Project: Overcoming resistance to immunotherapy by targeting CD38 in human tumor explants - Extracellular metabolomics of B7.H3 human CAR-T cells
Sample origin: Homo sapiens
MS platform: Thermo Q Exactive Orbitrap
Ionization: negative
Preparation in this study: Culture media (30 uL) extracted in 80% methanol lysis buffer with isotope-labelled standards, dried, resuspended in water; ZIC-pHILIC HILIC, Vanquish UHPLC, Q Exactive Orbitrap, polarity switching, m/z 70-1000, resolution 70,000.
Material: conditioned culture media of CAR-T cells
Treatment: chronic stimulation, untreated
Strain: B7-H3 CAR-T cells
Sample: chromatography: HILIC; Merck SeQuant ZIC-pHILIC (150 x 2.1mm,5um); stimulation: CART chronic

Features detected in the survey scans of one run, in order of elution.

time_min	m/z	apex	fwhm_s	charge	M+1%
6.34	187.014	5.4e5	14	-	-
6.34	172.018	3.4e5	32	-	-
6.34	239.139	3.3e5	22	-	-
6.34	263.040	2.9e5	19	-	-
6.36	186.972	6.5e5	21	-	-
6.36	299.068	5.0e5	16	-	-
6.36	223.009	3.7e5	15	-	-
6.38	298.989	2.6e6	5	-	-
6.38	293.033	9.6e5	7	-	-
6.38	232.924	4.7e5	11	-	-
6.38	122.024	4.1e5	21	-	-
6.40	91.028	3.2e6	61	-	-
6.40	192.998	2.6e6	75	-	-
6.40	187.057	7.1e5	40	-	-
6.40	187.068	4.7e5	13	-	-
6.40	148.050	3.2e5	13	-	-
6.40	116.024	3.2e5	22	-	-
6.42	89.021	3.2e6	21	-	-
6.42	89.001	9.1e5	11	-	-
6.42	89.033	7.7e5	14	-	-
6.42	187.058	4.8e5	14	-	-
6.44	279.059	2.2e6	29	1	15
6.44	321.065	8.2e5	23	-	-
6.44	257.077	4.1e5	17	-	-
6.44	179.056	4.1e5	45	-	-
6.44	349.125	3.6e5	14	-	-
6.46	283.068	3.6e5	36	-	-
6.50	128.039	1.7e6	28	-	-
6.50	225.024	1.0e6	13	-	-
6.50	89.047	8.9e5	11	-	-
6.50	323.041	7.6e5	16	-	-
6.50	322.046	3.1e5	9	-	-
6.50	122.024	2.8e5	20	-	-
6.51	121.050	3.2e6	13	-	-
6.51	187.035	1.8e6	16	-	-
6.51	298.989	1.5e6	6	-	-
6.51	89.002	9.6e5	6	-	-
6.51	128.041	4.9e5	21	-	-
6.51	251.094	3.2e5	8	-	-
6.53	187.033	2.9e6	16	-	-
6.53	89.021	2.8e6	11	-	-
6.53	150.017	1.7e6	43	-	-
6.53	128.030	8.6e5	16	-	-
6.53	147.047	7.5e5	17	-	-
6.53	158.061	6.1e5	26	-	-
6.53	89.030	5.6e5	17	-	-
6.55	130.092	2.9e5	18	-	-
6.63	202.119	5.0e5	14	-	-
6.65	128.030	6.7e5	17	-	-
6.65	159.015	4.4e5	45	-	-
6.67	89.027	2.4e6	9	-	-
6.69	107.036	6.8e5	7	-	-
6.69	132.056	4.1e5	8	-	-
6.71	166.054	6.9e5	25	-	-
6.76	150.042	3.9e5	13	-	-
6.78	144.030	3.0e5	15	-	-
6.80	270.101	4.1e5	46	-	-
6.80	153.030	3.6e5	14	-	-
6.82	306.058	4.7e5	14	-	-
6.84	277.073	3.4e5	17	-	-
6.88	111.008	1.1e6	33	-	-
6.88	142.998	3.8e5	12	-	-
6.92	90.028	2.8e6	7	-	-
6.94	172.958	1.3e6	15	-	-
6.94	111.008	1.1e6	6	-	-
6.94	232.924	4.9e5	6	-	-
6.94	339.927	3.6e5	22	-	-
6.96	146.082	9.6e5	16	1	12
6.96	194.906	8.2e5	5	-	-
6.96	227.960	3.0e5	5	-	-
6.96	357.938	3.0e5	22	-	-
6.98	240.902	4.4e5	14	-	-
7.00	243.899	3.1e5	12	-	-
7.02	155.001	1.4e6	46	-	-
7.02	141.017	1.3e6	34	-	-
7.04	257.986	1.5e6	22	-	-
7.04	236.004	8.0e5	25	-	-
7.05	203.023	3.9e5	20	-	-
7.05	231.943	3.6e5	15	-	-
7.07	275.996	6.3e5	15	1	18
7.09	201.025	2.6e6	23	-	-
7.09	217.083	8.5e5	9	-	-
7.09	99.006	5.5e5	31	-	-
7.11	341.120	6.6e5	9	-	-
7.11	123.902	3.2e5	36	-	-
7.13	227.960	2.1e6	6	-	-
7.13	364.037	9.0e5	5	-	-
7.15	278.124	3.0e6	9	1	17
7.15	320.062	2.8e6	6	-	-
7.15	302.051	2.1e6	6	-	-
7.15	155.001	1.5e6	18	-	-
7.15	430.084	1.4e6	5	-	-
7.15	408.090	1.1e6	7	-	-
7.15	210.038	1.0e6	9	-	-
7.15	270.046	6.7e5	9	-	-
7.15	307.067	4.5e5	17	-	-
7.15	122.024	3.6e5	36	-	-
7.17	142.998	2.0e6	13	-	-
7.17	171.077	1.2e6	9	-	-
7.17	295.033	9.8e5	8	-	-
7.17	339.068	8.7e5	7	-	-
7.17	227.067	8.7e5	29	-	-
7.17	185.056	7.3e5	7	-	-
7.17	199.072	6.9e5	9	-	-
7.17	312.120	6.7e5	5	-	-
7.17	218.067	6.5e5	10	-	-
7.17	247.045	6.4e5	13	-	-
7.17	216.051	5.1e5	11	-	-
7.17	230.067	5.0e5	9	-	-
7.17	82.030	4.9e5	10	-	-
7.17	271.056	4.8e5	7	-	-
7.17	196.061	4.1e5	9	-	-
7.17	202.072	3.8e5	13	-	-
7.19	231.050	3.0e6	10	1	13
7.19	291.035	2.4e6	9	1	14
7.19	153.067	2.3e6	8	-	-
7.19	165.067	1.9e6	7	-	-
7.19	226.083	1.4e6	7	-	-
7.19	188.092	1.3e6	10	-	-
7.19	228.099	1.2e6	8	-	-
7.19	275.057	1.1e6	3	-	-
7.19	155.010	9.7e5	3	-	-
7.19	163.025	9.5e5	7	-	-
7.19	230.103	9.4e5	8	-	-
7.19	103.040	9.2e5	10	-	-
7.19	131.010	8.6e5	5	-	-
7.19	163.061	8.3e5	3	-	-
7.19	303.053	7.8e5	5	-	-
7.19	248.077	7.7e5	39	-	-
7.19	116.035	7.3e5	22	-	-
7.19	156.030	7.3e5	7	-	-
7.19	228.087	7.2e5	7	-	-
7.19	439.089	7.1e5	15	-	-
7.19	177.040	6.5e5	7	-	-
7.19	150.067	6.5e5	10	-	-
7.19	152.035	6.0e5	8	-	-
7.19	302.000	5.9e5	10	-	-
7.19	250.072	5.6e5	5	-	-
7.19	109.040	5.5e5	13	-	-
7.19	221.066	5.2e5	13	-	-
7.19	274.074	5.1e5	7	-	-
7.19	321.091	4.8e5	6	-	-
7.19	203.067	4.8e5	7	-	-
7.19	315.072	4.8e5	7	-	-
7.19	243.051	4.7e5	10	-	-
7.19	244.082	4.5e5	9	-	-
7.19	116.104	4.1e5	14	-	-
7.19	211.072	3.5e5	17	-	-
7.21	116.067	1.8e6	9	-	-
7.21	259.129	1.8e6	10	-	-
7.21	203.037	1.7e6	5	-	-
7.21	365.036	1.4e6	7	-	-
7.21	246.061	1.2e6	7	-	-
7.21	273.072	1.2e6	31	-	-
7.21	139.999	1.1e6	7	-	-
7.21	317.068	1.1e6	5	-	-
7.21	329.051	1.1e6	7	-	-
7.21	331.067	1.0e6	11	-	-
7.21	151.051	9.2e5	8	-	-
7.21	149.045	8.6e5	7	-	-
7.21	214.035	8.6e5	6	-	-
7.21	417.067	8.0e5	9	-	-
7.21	135.056	7.7e5	13	-	-
7.21	292.082	7.6e5	6	-	-
7.21	217.071	7.2e5	6	-	-
7.21	152.083	7.0e5	8	-	-
7.21	193.035	6.9e5	6	-	-
7.21	171.066	6.9e5	6	-	-
7.21	170.009	6.5e5	8	-	-
7.21	154.998	5.7e5	6	-	-
7.21	317.018	5.6e5	5	-	-
7.21	140.986	5.4e5	7	-	-
7.21	328.067	5.3e5	7	-	-
7.21	256.046	4.8e5	10	-	-
7.21	293.114	4.3e5	7	-	-
7.21	377.072	3.7e5	10	-	-
7.21	273.061	3.7e5	11	-	-
7.21	292.067	3.6e5	17	-	-
7.21	213.040	3.4e5	13	-	-
7.23	168.078	2.2e6	11	-	-
7.23	255.062	1.8e6	10	-	-
7.23	277.056	1.7e6	10	-	-
7.23	191.031	1.7e6	9	-	-
7.23	180.033	1.5e6	8	-	-
7.23	274.056	1.2e6	20	-	-
7.23	197.056	1.1e6	8	-	-
7.23	383.046	1.0e6	6	-	-
7.23	128.052	9.2e5	6	-	-
7.23	98.025	8.9e5	54	-	-
7.23	155.046	8.8e5	8	-	-
7.23	203.019	7.7e5	7	-	-
7.23	389.084	7.3e5	6	-	-
7.23	128.054	7.1e5	6	-	-
7.23	128.046	7.0e5	14	-	-
7.23	198.040	6.6e5	9	-	-
7.23	289.056	6.5e5	13	-	-
7.23	174.040	5.4e5	5	-	-
7.23	165.991	5.1e5	11	-	-
7.23	210.088	5.1e5	7	-	-
7.23	114.020	5.1e5	20	-	-
